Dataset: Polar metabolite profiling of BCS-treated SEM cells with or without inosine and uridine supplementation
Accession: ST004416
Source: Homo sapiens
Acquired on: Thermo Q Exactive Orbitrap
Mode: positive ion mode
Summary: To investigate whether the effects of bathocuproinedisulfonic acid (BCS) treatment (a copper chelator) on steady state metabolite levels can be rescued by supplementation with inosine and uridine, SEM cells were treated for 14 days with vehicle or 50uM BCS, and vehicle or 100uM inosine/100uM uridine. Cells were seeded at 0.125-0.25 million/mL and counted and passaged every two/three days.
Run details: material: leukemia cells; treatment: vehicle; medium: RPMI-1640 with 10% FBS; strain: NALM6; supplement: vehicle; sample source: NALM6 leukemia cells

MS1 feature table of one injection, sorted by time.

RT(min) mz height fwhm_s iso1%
2.00 753.560 7.6e5 32 75
2.00 689.557 6.7e5 28 -
2.00 781.556 5.7e5 15 -
2.00 535.013 5.4e5 11 -
2.00 859.540 4.7e5 14 -
2.02 557.680 9.5e5 24 -
2.02 675.542 7.5e5 19 -
2.02 749.527 6.7e5 30 -
2.02 545.026 6.6e5 17 -
2.02 838.626 6.1e5 17 -
2.02 553.339 5.4e5 18 -
2.04 717.938 9.8e5 20 -
2.04 742.570 8.7e5 28 -
2.04 743.498 8.4e5 25 -
2.04 84.507 8.3e5 31 -
2.04 816.017 8.2e5 18 -
2.04 956.562 7.1e5 19 -
2.04 538.520 7.1e5 16 -
2.04 85.076 5.4e5 7 -
2.04 87.735 4.6e5 21 -
2.05 343.187 8.8e5 23 -
2.05 612.555 8.2e5 25 -
2.05 680.478 8.0e5 18 -
2.05 445.288 7.3e5 21 -
2.05 771.569 5.9e5 24 -
2.05 555.354 5.9e5 17 -
2.05 699.471 5.4e5 13 -
2.05 367.268 5.2e5 20 -
2.07 87.623 9.3e5 31 -
2.07 719.540 8.0e5 30 -
2.07 740.522 7.7e5 21 -
2.07 794.562 6.6e5 20 -
2.07 115.075 5.6e5 37 -
2.07 467.301 5.6e5 8 -
2.07 340.348 5.4e5 13 -
2.07 638.571 5.2e5 10 -
2.07 783.978 5.0e5 20 -
2.09 254.211 8.7e5 22 -
2.09 422.262 8.3e5 20 -
2.09 690.540 7.0e5 28 -
2.09 761.963 6.8e5 17 -
2.09 522.356 6.1e5 21 -
2.09 74.711 6.0e5 18 -
2.09 72.265 5.7e5 18 -
2.09 776.552 5.6e5 26 -
2.09 412.746 5.2e5 18 -
2.09 805.991 4.6e5 9 -
2.11 828.516 7.6e5 21 -
2.11 77.157 4.7e5 17 -
2.13 601.038 9.2e5 23 69
2.13 502.041 7.7e5 24 -
2.13 444.275 7.4e5 23 -
2.13 572.355 7.4e5 22 -
2.13 272.222 7.1e5 24 -
2.13 352.160 6.8e5 21 -
2.15 332.148 6.2e5 11 -
2.17 302.243 9.3e5 17 -
2.17 629.886 9.2e5 22 -
2.17 335.222 7.2e5 18 -
2.17 227.164 6.3e5 16 -
2.17 401.763 6.0e5 20 -
2.17 469.628 6.0e5 9 -
2.17 205.086 5.1e5 59 -
2.19 209.154 9.2e5 33 -
2.19 225.196 7.0e5 15 -
2.19 277.200 5.7e5 16 -
2.19 368.264 5.3e5 14 -
2.19 258.206 4.6e5 17 -
2.19 240.196 4.5e5 7 -
2.19 513.988 4.4e5 7 -
2.21 181.159 7.1e5 15 -
2.21 175.148 6.6e5 18 -
2.21 315.122 6.5e5 15 -
2.21 309.126 6.3e5 5 -
2.21 452.278 6.1e5 11 -
2.21 378.236 5.2e5 9 -
2.21 340.348 4.8e5 15 -
2.23 739.951 7.4e5 23 -
2.23 163.148 6.8e5 28 -
2.23 233.175 4.3e5 9 -
2.25 370.279 8.5e5 18 -
2.25 184.170 8.1e5 13 -
2.25 118.065 6.8e5 32 -
2.25 72.041 6.6e5 16 -
2.25 166.159 6.2e5 11 -
2.25 76.933 5.7e5 17 -
2.25 357.737 5.4e5 7 -
2.25 194.154 4.6e5 13 -
2.25 255.159 4.3e5 17 -
2.27 333.206 5.8e5 13 -
2.27 211.133 5.7e5 22 -
2.27 192.138 5.5e5 13 -
2.27 400.244 4.9e5 7 -
2.27 460.203 4.6e5 67 -
2.27 135.117 3.6e5 17 -
2.28 211.169 9.4e5 28 -
2.28 243.099 8.0e5 7 -
2.28 255.185 7.4e5 16 -
2.28 170.154 6.4e5 13 -
2.28 152.143 6.1e5 8 -
2.28 402.233 6.0e5 8 -
2.28 411.222 5.7e5 13 -
2.28 267.159 5.5e5 25 -
2.28 225.148 5.1e5 22 -
2.28 446.260 4.8e5 5 -
2.28 119.086 3.6e5 16 -
2.30 201.160 8.7e5 12 -
2.30 163.133 8.4e5 15 -
2.30 237.169 7.7e5 14 -
2.30 239.128 7.0e5 18 -
2.30 219.057 6.0e5 12 -
2.30 281.195 4.8e5 10 -
2.30 181.122 4.7e5 16 -
2.30 793.591 4.6e5 40 -
2.30 455.248 4.3e5 9 -
2.30 165.091 3.7e5 23 -
2.30 197.154 3.6e5 9 -
2.30 158.154 3.2e5 52 -
2.30 243.207 3.2e5 7 -
2.30 193.122 3.1e5 28 -
2.32 183.102 8.9e5 25 -
2.32 384.222 7.0e5 13 -
2.32 358.207 6.7e5 12 -
2.32 327.201 6.4e5 12 -
2.32 764.996 3.8e5 12 -
2.32 778.008 3.7e5 31 -
2.32 227.128 3.5e5 26 -
2.34 367.196 5.8e5 15 -
2.34 200.165 5.3e5 25 -
2.34 559.701 4.1e5 12 -
2.34 207.138 3.5e5 9 -
2.36 211.097 7.1e5 18 -
2.36 791.623 3.3e5 54 -
2.38 193.144 9.6e5 16 -
2.40 222.070 5.9e5 12 -
2.40 135.102 4.0e5 17 -
2.40 283.154 3.4e5 7 -
2.40 794.564 3.2e5 15 -
2.42 336.064 5.8e5 12 -
2.42 202.144 5.6e5 14 -
2.42 169.086 5.1e5 21 -
2.42 156.138 4.9e5 17 -
2.42 224.164 4.4e5 21 -
2.42 244.154 3.5e5 13 -
2.42 754.535 3.0e5 24 -
2.42 204.123 2.8e5 14 -
2.44 164.040 5.8e5 16 -
2.44 167.107 5.8e5 31 -
2.44 297.154 3.3e5 12 -
2.44 323.170 3.0e5 7 -
2.44 312.114 2.7e5 51 -
2.44 185.117 2.7e5 6 -
2.46 123.080 5.1e5 45 -
2.46 180.102 4.3e5 25 -
2.46 574.376 4.2e5 21 -
2.46 776.553 3.8e5 47 -
2.46 187.097 2.8e5 13 -
2.48 314.181 6.8e5 20 -
2.48 194.081 5.8e5 13 -
2.50 238.082 4.3e5 13 -
2.50 136.022 2.7e5 7 -
2.51 196.097 7.0e5 15 -
2.51 151.087 6.5e5 15 -
2.51 172.133 5.6e5 39 -
2.51 836.543 3.1e5 20 -
2.51 742.536 2.8e5 18 -
2.53 358.368 6.6e5 61 -
2.53 133.086 6.0e5 26 -
2.53 212.149 5.9e5 15 -
2.55 81.394 7.4e5 8 -
2.55 177.112 4.7e5 12 -
2.55 638.571 4.5e5 38 -
2.55 186.113 4.1e5 21 -
2.55 799.519 4.1e5 12 -
2.55 751.544 3.0e5 24 -
2.55 605.550 2.7e5 30 -
2.55 490.832 2.7e5 9 -
2.55 613.558 2.6e5 13 -
2.57 136.112 3.2e5 45 -
2.57 690.541 3.1e5 36 -
2.57 895.569 3.0e5 10 -
2.57 199.097 3.0e5 14 -
2.59 153.091 5.7e5 28 -
2.59 128.107 3.7e5 40 -
2.59 587.386 3.6e5 15 -
2.59 683.436 3.4e5 12 -
2.59 749.527 3.0e5 28 -
2.59 689.955 3.0e5 8 -
2.59 837.618 2.7e5 18 -
2.61 417.020 8.9e5 18 -
2.61 253.128 7.1e5 23 -
2.61 121.076 5.0e5 9 -
2.61 905.592 4.1e5 29 -
2.61 149.071 3.9e5 9 -
2.61 125.096 3.5e5 29 -
2.61 529.682 3.3e5 13 -
2.61 640.587 3.0e5 17 -
2.61 152.107 2.9e5 24 -
2.61 702.499 2.8e5 14 -
2.61 586.697 2.4e5 9 -
